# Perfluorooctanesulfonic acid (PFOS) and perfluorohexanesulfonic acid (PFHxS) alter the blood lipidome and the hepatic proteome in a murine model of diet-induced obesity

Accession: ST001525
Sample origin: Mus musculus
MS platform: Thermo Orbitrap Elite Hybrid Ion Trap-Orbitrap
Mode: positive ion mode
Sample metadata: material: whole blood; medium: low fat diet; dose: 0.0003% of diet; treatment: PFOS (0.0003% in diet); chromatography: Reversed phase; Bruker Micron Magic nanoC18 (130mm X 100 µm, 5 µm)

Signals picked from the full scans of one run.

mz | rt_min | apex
622.407 | 51.22 | 1.3e4
798.561 | 51.22 | 1.2e4
917.160 | 51.22 | 1.2e4
780.551 | 51.22 | 1.2e4
744.553 | 51.22 | 1.2e4
716.521 | 51.22 | 1.2e4
764.521 | 51.22 | 1.0e4
774.565 | 51.22 | 9.4e3
772.548 | 51.22 | 9.1e3
546.354 | 51.22 | 9.0e3
804.549 | 51.22 | 8.7e3
616.193 | 51.22 | 7.7e3
754.536 | 51.22 | 6.6e3
856.566 | 51.22 | 6.4e3
524.370 | 51.28 | 2.7e4
808.582 | 51.28 | 2.3e4
494.324 | 51.28 | 2.2e4
811.666 | 51.28 | 2.0e4
766.538 | 51.28 | 1.7e4
725.556 | 51.28 | 1.7e4
790.245 | 51.28 | 1.6e4
806.566 | 51.28 | 1.5e4
785.650 | 51.28 | 1.5e4
804.262 | 51.28 | 1.4e4
566.320 | 51.28 | 1.1e4
542.321 | 51.28 | 9.6e3
647.502 | 51.28 | 9.4e3
792.244 | 51.28 | 9.2e3
836.613 | 51.28 | 8.0e3
495.128 | 51.28 | 7.5e3
800.614 | 51.28 | 7.3e3
787.667 | 51.28 | 7.2e3
803.241 | 51.28 | 6.5e3
537.165 | 51.28 | 6.5e3
575.501 | 51.28 | 6.2e3
601.518 | 51.28 | 5.9e3
813.682 | 51.35 | 1.8e4
482.324 | 51.35 | 1.4e4
496.340 | 51.35 | 1.3e4
360.323 | 51.35 | 1.2e4
694.134 | 51.35 | 8.7e3
816.572 | 51.35 | 7.4e3
471.130 | 51.35 | 7.1e3
796.582 | 51.35 | 5.8e3
449.148 | 51.35 | 5.8e3
393.297 | 51.35 | 5.3e3
731.606 | 51.35 | 5.3e3
399.080 | 51.55 | 2.0e4
361.273 | 51.55 | 3.5e3
370.121 | 51.55 | 2.6e3
360.062 | 51.55 | 2.3e3
393.086 | 51.60 | 1.1e4
371.162 | 51.60 | 6.7e3
363.196 | 51.60 | 2.3e3
390.277 | 51.60 | 2.2e3
397.374 | 51.60 | 1.9e3
363.022 | 51.60 | 1.9e3
453.357 | 51.60 | 1.8e3
403.981 | 51.60 | 1.7e3
546.487 | 51.60 | 1.6e3
385.178 | 51.66 | 3.8e3
391.091 | 51.71 | 3.6e3
370.241 | 51.71 | 2.3e3
404.961 | 51.71 | 1.8e3
364.261 | 51.78 | 1.0e4
366.373 | 51.88 | 1.5e4
430.913 | 51.88 | 2.9e3
444.104 | 51.88 | 1.3e3
622.369 | 51.88 | 1.0e3
399.096 | 51.92 | 2.1e3
372.166 | 51.92 | 1.2e3
812.611 | 51.98 | 2.9e3
567.323 | 51.98 | 1.5e3
526.328 | 52.04 | 1.1e4
357.146 | 52.04 | 1.0e4
439.341 | 52.08 | 2.9e3
354.347 | 52.08 | 2.3e3
550.327 | 52.08 | 1.9e3
376.395 | 52.13 | 2.5e3
369.191 | 52.13 | 1.0e3
493.049 | 52.26 | 1.6e3
798.525 | 52.26 | 9.9e2
441.240 | 52.34 | 1.3e3
824.577 | 52.34 | 1.3e3
894.227 | 52.34 | 1.2e3
708.540 | 52.34 | 1.0e3
506.360 | 52.39 | 9.5e3
434.156 | 52.39 | 2.0e3
443.929 | 52.39 | 1.3e3
361.032 | 52.39 | 1.3e3
840.572 | 52.39 | 1.1e3
1022.238 | 52.39 | 1.1e3
655.314 | 52.45 | 4.4e3
599.252 | 52.45 | 1.4e3
414.063 | 52.45 | 1.2e3
640.089 | 52.45 | 1.0e3
603.534 | 52.49 | 1.8e4
502.329 | 52.49 | 1.3e4
627.533 | 52.49 | 8.6e3
859.529 | 52.49 | 2.9e3
838.554 | 52.49 | 1.8e3
618.375 | 52.49 | 1.3e3
632.568 | 52.49 | 1.2e3
420.188 | 52.49 | 1.2e3
594.376 | 52.49 | 1.0e3
505.348 | 52.49 | 9.9e2
546.355 | 52.55 | 6.2e3
392.157 | 52.55 | 4.3e3
453.170 | 52.55 | 3.8e3
465.250 | 52.55 | 2.2e3
351.131 | 52.55 | 1.8e3
371.264 | 52.55 | 1.5e3
399.096 | 52.55 | 1.4e3
670.154 | 52.55 | 1.3e3
481.263 | 52.55 | 1.2e3
982.256 | 52.55 | 1.1e3
608.392 | 52.55 | 1.0e3
410.167 | 52.55 | 1.0e3
476.313 | 52.61 | 6.3e3
399.080 | 52.61 | 6.1e3
597.059 | 52.61 | 3.0e3
812.613 | 52.61 | 2.1e3
406.172 | 52.61 | 2.0e3
369.141 | 52.61 | 1.9e3
365.145 | 52.61 | 1.6e3
727.370 | 52.61 | 1.6e3
379.161 | 52.61 | 1.2e3
494.324 | 52.65 | 1.8e4
433.153 | 52.65 | 8.4e3
911.144 | 52.65 | 3.2e3
885.545 | 52.65 | 2.1e3
528.344 | 52.65 | 1.9e3
913.142 | 52.65 | 1.9e3
792.565 | 52.65 | 1.6e3
726.559 | 52.65 | 1.5e3
568.263 | 52.65 | 1.4e3
651.441 | 52.65 | 1.3e3
465.083 | 52.65 | 1.3e3
629.550 | 52.65 | 1.2e3
912.523 | 52.65 | 1.1e3
604.537 | 52.67 | 7.2e3
424.897 | 52.67 | 4.0e3
628.536 | 52.67 | 3.7e3
507.363 | 52.67 | 2.8e3
547.358 | 52.67 | 2.0e3
652.381 | 52.67 | 1.7e3
706.429 | 52.67 | 1.6e3
632.391 | 52.67 | 1.5e3
764.215 | 52.67 | 1.3e3
680.413 | 52.67 | 1.1e3
765.525 | 52.67 | 1.0e3
489.111 | 52.72 | 1.6e4
459.906 | 52.72 | 8.2e3
418.880 | 52.72 | 5.5e3
430.887 | 52.72 | 4.9e3
436.890 | 52.72 | 4.2e3
504.344 | 52.72 | 3.9e3
377.091 | 52.72 | 3.9e3
432.885 | 52.72 | 3.7e3
625.086 | 52.72 | 2.1e3
724.197 | 52.72 | 1.8e3
496.132 | 52.72 | 1.6e3
408.909 | 52.72 | 1.6e3
383.156 | 52.72 | 1.4e3
677.296 | 52.72 | 1.4e3
598.061 | 52.72 | 1.2e3
755.619 | 52.72 | 1.2e3
477.917 | 52.78 | 2.9e3
507.121 | 52.78 | 2.8e3
358.070 | 52.78 | 2.4e3
912.144 | 52.78 | 2.3e3
530.138 | 52.78 | 2.0e3
858.584 | 52.78 | 1.1e3
855.514 | 52.78 | 1.1e3
399.580 | 52.85 | 3.8e3
500.933 | 52.85 | 2.4e3
567.324 | 52.85 | 1.3e3
580.361 | 52.85 | 1.3e3
759.637 | 52.85 | 1.1e3
800.615 | 52.85 | 1.1e3
603.104 | 52.90 | 1.5e3
692.413 | 52.90 | 1.2e3
854.553 | 52.90 | 1.1e3
559.131 | 52.90 | 9.5e2
610.371 | 52.96 | 5.7e3
554.853 | 52.96 | 2.4e3
909.545 | 52.96 | 1.8e3
622.371 | 52.96 | 1.7e3
666.397 | 52.96 | 1.6e3
690.178 | 52.96 | 1.2e3
792.245 | 52.96 | 1.2e3
437.193 | 52.96 | 1.1e3
521.343 | 53.03 | 1.2e4
518.322 | 53.03 | 5.2e3
596.355 | 53.03 | 2.6e3
543.324 | 53.03 | 1.6e3
672.279 | 53.03 | 1.4e3
624.386 | 53.03 | 1.3e3
485.112 | 53.03 | 1.3e3
834.584 | 53.03 | 1.2e3
